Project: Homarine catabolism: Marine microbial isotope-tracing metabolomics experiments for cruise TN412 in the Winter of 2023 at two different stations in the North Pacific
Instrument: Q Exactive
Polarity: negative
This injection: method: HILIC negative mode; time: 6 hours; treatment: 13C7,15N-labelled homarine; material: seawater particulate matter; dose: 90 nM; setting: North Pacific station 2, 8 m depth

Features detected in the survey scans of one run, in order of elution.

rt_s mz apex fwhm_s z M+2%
1003 72.992 7.6e4 7 - -
1003 143.035 7.3e4 17 - -
1003 109.003 4.5e4 6 - -
1004 168.041 4.2e4 7 - -
1007 61.001 4.2e5 60 - -
1007 151.051 9.0e4 31 - -
1007 118.926 4.8e4 51 - -
1007 131.061 4.2e4 8 - -
1008 110.043 1.3e5 20 - -
1008 161.083 1.1e5 94 - -
1008 107.037 1.0e5 22 - -
1008 117.020 9.3e4 10 - -
1008 124.059 4.3e4 12 - -
1008 123.067 3.9e4 20 - -
1009 243.100 5.3e4 34 - -
1010 84.044 6.2e4 65 - -
1010 66.017 5.2e4 57 - -
1010 125.071 4.7e4 6 - -
1010 165.041 4.2e4 13 - -
1010 108.032 3.9e4 29 - -
1011 146.054 6.9e4 34 - -
1011 116.034 5.5e4 36 - -
1011 119.043 3.9e4 7 - -
1012 61.017 2.6e5 8 - -
1012 114.019 1.2e5 44 - -
1012 215.094 4.2e4 32 - -
1012 168.077 3.9e4 39 - -
1012 93.018 3.9e4 9 - -
1012 83.993 3.9e4 23 - -
1012 125.035 2.3e5 48 - -
1012 108.056 1.4e5 78 - -
1012 139.050 1.2e5 51 - -
1012 165.078 9.0e4 25 - -
1012 158.046 8.9e4 25 - -
1012 61.036 7.1e4 10 - -
1012 137.054 6.6e4 25 - -
1012 182.057 6.0e4 28 - -
1012 218.105 4.2e4 10 - -
1012 99.055 4.1e4 14 - -
1012 187.073 4.1e4 9 - -
1013 127.050 9.8e4 26 - -
1013 61.004 5.8e4 40 - -
1013 239.105 4.7e4 72 - -
1013 160.070 3.8e4 14 - -
1013 94.913 3.8e4 12 - -
1014 166.952 5.1e4 19 - -
1016 99.925 7.4e4 55 - -
1018 94.029 1.6e5 133 - -
1018 134.960 4.9e4 45 - -
1018 167.057 4.9e4 54 - -
1018 190.062 4.8e4 30 - -
1019 224.094 3.8e4 18 - -
1020 100.039 9.4e4 141 - -
1020 80.916 6.4e4 75 - -
1020 219.088 5.2e4 22 - -
1020 181.051 4.1e4 8 - -
1021 142.040 1.0e5 15 - -
1021 61.027 6.8e4 25 - -
1021 172.070 5.2e4 6 - -
1021 229.084 5.1e4 46 - -
1021 272.924 4.0e4 6 - -
1022 69.008 3.2e5 37 - -
1022 98.035 1.5e5 10 - -
1022 147.030 1.0e5 30 - -
1022 148.062 8.0e4 17 - -
1022 85.040 6.6e4 25 - -
1022 123.030 6.5e4 79 - -
1022 211.073 6.4e4 11 - -
1022 129.030 5.7e4 21 - -
1022 96.044 5.6e4 15 - -
1022 118.004 5.5e4 82 - -
1022 237.089 5.2e4 7 - -
1022 119.048 5.0e4 40 - -
1022 108.032 4.7e4 20 - -
1022 124.059 4.4e4 9 - -
1022 69.016 4.1e4 6 - -
1023 171.138 4.5e4 13 - -
1024 194.905 1.0e5 55 - -
1024 112.998 4.1e4 11 - -
1025 146.046 5.6e4 25 - -
1025 141.066 4.7e4 104 - -
1025 141.030 4.7e4 29 - -
1025 220.084 4.3e4 18 - -
1025 102.055 4.3e4 74 - -
1025 177.078 2.6e5 53 - -
1025 189.078 2.5e5 74 - -
1025 133.040 2.3e5 20 - -
1025 111.019 2.0e5 51 - -
1025 160.051 1.8e5 76 - -
1025 96.056 1.6e5 16 - -
1025 216.089 1.5e5 37 - -
1025 190.073 1.4e5 66 - -
1025 117.020 1.4e5 15 - -
1025 123.019 1.3e5 29 - -
1025 140.046 1.3e5 16 - -
1025 79.029 1.2e5 45 - -
1025 133.059 1.1e5 72 - -
1025 183.067 1.0e5 12 - -
1025 176.082 9.0e4 5 - -
1025 176.046 8.8e4 6 - -
1025 193.073 8.8e4 36 - -
1025 169.051 8.2e4 8 - -
1025 230.105 7.5e4 29 - -
1025 162.030 7.5e4 19 - -
1025 112.039 7.3e4 11 - -
1025 172.051 7.2e4 19 - -
1025 203.057 5.9e4 11 - -
1025 199.062 5.9e4 51 - -
1025 131.061 5.3e4 5 - -
1025 243.100 5.2e4 8 - -
1025 137.071 4.9e4 10 - -
1025 232.084 4.7e4 19 - -
1025 178.073 4.6e4 14 - -
1025 96.032 4.3e4 32 - -
1025 98.966 4.0e4 51 - -
1025 182.047 3.9e4 19 - -
1027 68.024 4.0e4 8 - -
1030 61.036 7.5e4 4 - -
1030 165.041 4.2e4 13 - -
1030 123.067 3.9e4 22 - -
1031 220.944 3.9e4 14 - -
1033 117.928 2.0e5 56 - -
1033 191.093 8.1e4 44 - -
1033 207.953 7.0e4 20 - -
1033 94.963 6.3e4 46 - -
1033 85.003 4.1e4 18 - -
1035 114.933 8.2e4 44 - -
1035 272.924 4.3e4 11 - -
1035 61.037 4.2e4 7 - -
1036 211.912 4.5e4 8 - -
1037 61.017 4.0e5 9 - -
1038 140.965 1.3e5 372 - -
1039 156.942 5.5e4 43 - -
1039 174.974 3.8e4 9 - -
1041 61.036 7.7e4 21 - -
1041 125.071 4.5e4 53 - -
1042 237.124 3.8e4 12 - -
1043 166.952 4.1e4 18 - -
1045 117.020 8.9e4 9 - -
1045 107.037 8.0e4 12 - -
1045 232.084 5.5e4 20 - -
1045 108.044 5.3e4 44 - -
1045 116.034 5.3e4 16 - -
1047 61.018 2.2e5 6 - -
1047 121.029 1.1e5 60 - -
1047 61.027 7.4e4 13 - -
1047 131.043 4.4e4 17 - -
1047 203.057 4.0e4 18 - -
1048 209.009 2.5e5 11 - -
1048 137.046 8.9e4 7 - -
1048 118.004 4.0e4 16 - -
1049 61.017 4.2e5 7 - -
1049 218.068 4.1e4 7 - -
1050 165.019 1.1e5 10 - -
1051 115.075 2.2e5 96 - -
1051 318.887 4.2e4 8 - -
1052 111.019 1.6e5 48 - -
1052 61.003 1.3e5 6 - -
1052 117.020 9.9e4 17 - -
1052 226.074 5.8e4 20 - -
1052 182.047 4.6e4 10 - -
1052 192.077 4.6e4 25 - -
1052 135.982 4.4e4 50 - -
1052 239.105 4.3e4 41 - -
1052 135.038 4.1e4 24 - -
1054 264.911 4.5e4 13 - -
1054 115.050 4.3e4 10 - -
1054 237.089 4.1e4 18 - -
1054 85.040 3.9e4 28 - -
1054 193.973 3.9e4 41 - -
1055 93.033 2.1e5 66 - -
1056 184.007 5.9e4 32 - -
1056 119.035 5.3e4 33 - -
1056 311.897 4.3e4 5 - -
1059 243.100 5.6e4 12 - -
1059 185.046 5.2e4 20 - -
1059 121.059 5.0e4 20 - -
1059 178.073 4.8e4 14 - -
1059 215.069 4.6e4 20 - -
1059 123.038 4.3e4 16 - -
1059 229.084 4.0e4 13 - -
1059 92.026 4.0e4 14 - -
1059 103.029 3.9e4 11 - -
1059 139.062 3.8e4 10 - -
1061 61.027 7.8e4 6 - -
1062 194.930 4.9e4 8 - -
1062 129.055 3.9e4 9 - -
1063 117.928 2.8e5 13 - -
1063 213.089 5.8e4 5 - -
1063 170.047 4.5e4 26 - -
1064 61.001 2.5e5 8 - -
1064 194.906 1.4e5 13 - -
1065 114.933 1.1e5 16 - -
1065 118.926 7.3e4 14 - -
1065 134.894 4.4e4 7 - -
1065 99.925 1.1e5 14 - -
1065 61.004 7.0e4 20 - -
1066 198.956 4.9e4 61 - -
1067 92.032 8.6e4 19 - -
1067 188.094 5.0e4 13 - -
1068 61.017 2.5e5 8 - -
1068 117.020 9.9e4 10 - -
1068 165.041 5.2e4 35 - -
1068 123.067 5.1e4 14 - -
1068 162.030 5.1e4 43 - -
1068 185.046 4.6e4 17 - -
1068 226.073 4.6e4 13 - -
1068 232.084 4.6e4 16 - -
1068 153.030 4.1e4 4 - -
1068 93.028 4.1e4 18 - -
1069 116.034 4.0e4 15 - -
1070 61.017 3.6e5 7 - -
1070 109.941 5.0e4 7 - -
1071 214.081 7.3e4 10 - -
1071 131.043 4.6e4 17 - -
1071 215.010 4.6e4 139 - -
1071 255.100 4.2e4 28 - -
1071 146.046 4.2e4 16 - -
1071 251.922 3.8e4 12 - -
1072 185.083 8.1e4 15 - -
1072 72.992 6.0e4 23 - -
1072 118.004 4.8e4 22 - -
1072 192.078 4.2e4 7 - -
1073 61.001 2.9e5 8 - -
1073 61.027 8.6e4 9 - -
1073 71.013 5.0e4 11 - -
1074 264.911 4.4e4 10 - -
1076 101.035 5.2e4 80 - -
1076 220.084 4.8e4 11 - -
1076 123.038 4.7e4 8 - -
1076 103.029 3.9e4 9 - -
1077 180.077 5.5e4 21 - -
1078 169.098 3.8e4 11 - -
1078 61.036 6.4e4 12 - -
1078 100.003 5.9e4 99 - -
1078 137.071 4.8e4 8 - -
1078 242.105 4.6e4 26 - -
1079 61.004 7.4e4 23 - -
1079 230.105 5.6e4 13 - -
1079 128.034 4.4e4 17 - -
1079 272.924 4.2e4 85 - -
1079 139.062 3.8e4 7 - -
1082 80.964 4.4e5 75 - -
1082 117.020 9.5e4 7 - -
1082 112.985 6.7e4 14 - -
1082 146.054 5.8e4 6 - -
1082 220.945 4.3e4 17 - -
1082 217.073 3.8e4 16 - -
1082 112.998 3.8e4 15 - -
1084 166.952 5.7e4 23 - -
1084 263.912 5.3e4 112 - -
1085 61.011 4.5e4 10 - -
1086 61.003 1.3e5 11 - -
1087 264.911 3.9e4 10 - -
1089 250.922 5.1e4 47 - -
1089 134.960 4.3e4 20 - -
1090 256.947 6.5e4 45 - -
1092 61.017 2.1e5 8 - -
1092 256.923 4.1e4 12 - -
1094 348.882 3.9e4 15 - -
1097 193.973 5.3e4 32 - -
1098 76.987 3.3e5 4 - -
1098 107.037 5.9e4 26 - -
1098 135.019 5.1e4 9 - -
1098 115.014 5.0e4 25 - -
1100 200.057 4.8e4 9 - -
1100 162.030 4.7e4 17 - -
1100 118.004 3.9e4 7 - -
1100 172.051 3.9e4 21 - -
1102 264.912 4.3e4 7 - -
1103 222.930 4.8e4 115 - -
1104 61.001 3.3e5 14 - -
1105 148.062 4.7e4 23 - -
1105 93.045 3.8e4 21 - -
1105 85.040 4.3e4 21 - -
1106 131.043 4.2e4 16 - -
1106 168.041 3.9e4 34 - -
1107 214.082 1.1e5 21 - -
1107 225.089 5.4e4 37 - -
1107 71.013 4.3e4 8 - -
1109 96.044 4.2e4 19 - -
1111 141.066 4.1e4 8 - -
1112 61.027 4.4e4 9 - -
1113 135.944 4.0e5 68 - -
1113 190.974 3.3e5 463 - -
1113 195.947 5.2e4 7 - -
1113 196.062 4.6e4 34 - -
1113 102.055 4.0e4 15 - -
1113 164.065 3.9e4 32 - -
1117 137.940 1.8e5 60 - -
1117 214.080 9.7e4 25 - -
1117 61.009 4.4e4 21 - -
1119 61.036 7.3e4 12 - -
1119 148.062 4.5e4 10 - -
1119 100.003 5.1e4 19 - -
1119 137.054 4.2e4 15 - -
1120 124.051 2.8e5 6 - -
1120 185.083 6.5e4 9 - -
1120 159.030 5.7e4 74 - -
1120 176.057 5.0e4 81 - -
1120 61.004 4.9e4 12 - -
1120 135.019 4.9e4 7 - -
1120 123.030 4.7e4 15 - -
1120 149.054 4.7e4 28 - -
1120 230.105 4.3e4 35 - -
1120 188.094 4.0e4 20 - -
1121 85.040 4.6e4 19 - -
1121 111.936 4.2e4 33 - -
1122 61.017 3.1e5 10 - -
1122 211.912 4.1e4 14 - -
1123 96.959 2.7e5 73 - -
1128 135.982 4.1e4 26 - -
1130 184.937 5.0e4 19 - -
1130 134.960 4.3e4 12 - -
1133 61.017 2.4e5 7 - -
1133 117.928 9.2e4 56 - -
1133 99.055 3.9e4 7 - -
1133 249.970 4.2e4 27 - -
1135 115.014 5.9e4 56 - -
1136 264.911 4.1e4 6 - -
1136 261.913 3.8e4 13 - -
1137 214.081 1.1e5 10 - -
1137 220.944 5.3e4 61 - -
1138 191.975 1.4e5 459 - -
1138 102.055 4.0e4 47 - -
1138 250.922 3.9e4 14 - -
1140 155.035 4.7e4 59 - -
1141 121.059 4.1e4 11 - -
1142 61.115 1.6e5 20 - -
1142 61.004 5.2e4 21 - -
1143 61.027 7.2e4 32 - -
1143 115.050 5.0e4 20 - -
1143 184.007 4.8e4 28 - -
1144 196.922 4.9e4 11 - -
1144 61.037 3.9e4 6 - -
1145 98.035 1.1e5 25 - -
1145 188.094 4.3e4 30 - -
1146 138.931 2.4e5 11 - -
1146 117.020 9.8e4 33 - -
1146 143.035 5.9e4 25 - -
1146 172.051 4.9e4 36 - -
1146 300.854 4.8e4 14 - -
1146 119.035 4.7e4 59 - -
1146 92.013 4.4e4 6 - -
1146 278.872 5.7e4 10 - -
1147 78.958 2.0e5 14 - -
1147 260.861 9.7e4 12 - -
1147 318.852 5.9e4 11 - -
1147 94.963 4.9e4 38 - -
1147 215.010 4.3e4 63 - -
1147 190.062 4.1e4 13 - -
1148 225.918 6.5e4 10 - -
1149 214.082 9.2e4 7 - -
1149 146.920 6.0e4 10 - -
1149 233.907 4.5e4 7 - -
1150 167.927 7.4e4 13 - -
1150 204.911 5.5e4 7 - -
1151 76.987 3.8e5 4 - -
1151 85.003 5.8e4 21 - -
1151 199.073 4.0e4 9 - -
1152 122.071 4.9e4 86 - -
1152 61.010 4.6e4 7 - -
1154 204.089 5.5e4 33 - -
1154 241.084 4.0e4 15 - -
1155 93.045 5.2e4 56 - -
1155 249.970 4.8e4 21 - -
1156 149.054 6.3e4 21 - -
1156 168.041 4.3e4 18 - -
1156 146.046 3.8e4 7 - -
1157 167.057 4.1e4 36 - -
1159 61.036 7.8e4 30 - -
1160 96.044 4.3e4 21 - -
1160 225.089 5.4e4 27 - -
1160 243.100 4.4e4 20 - -
1160 164.057 4.1e4 9 - -
1162 250.922 3.8e4 12 - -
1163 155.045 4.4e4 21 - -
1163 264.413 3.8e4 13 - -
1164 173.104 9.6e4 22 - -
1164 168.041 4.9e4 13 - -
1165 138.066 1.7e5 36 - -
1165 188.057 7.5e4 13 - -
1165 211.074 4.9e4 17 - -
1165 118.004 4.9e4 34 - -
1166 61.002 1.1e5 6 - -
1166 104.024 8.0e4 21 - -
1166 125.071 4.4e4 11 - -
1166 149.035 4.4e4 23 - -
1167 135.019 5.3e4 41 - -
1168 61.017 2.7e5 9 - -
1168 100.985 6.7e4 40 - -
1169 152.046 1.2e5 41 - -
1169 117.020 8.3e4 13 - -
1169 232.084 5.3e4 11 - -
1169 158.072 4.7e4 44 - -
1169 116.034 4.4e4 30 - -
1171 93.028 3.9e4 17 - -
1172 162.030 5.5e4 6 - -
1172 114.933 3.8e4 27 - -
1174 120.019 8.9e4 41 - -
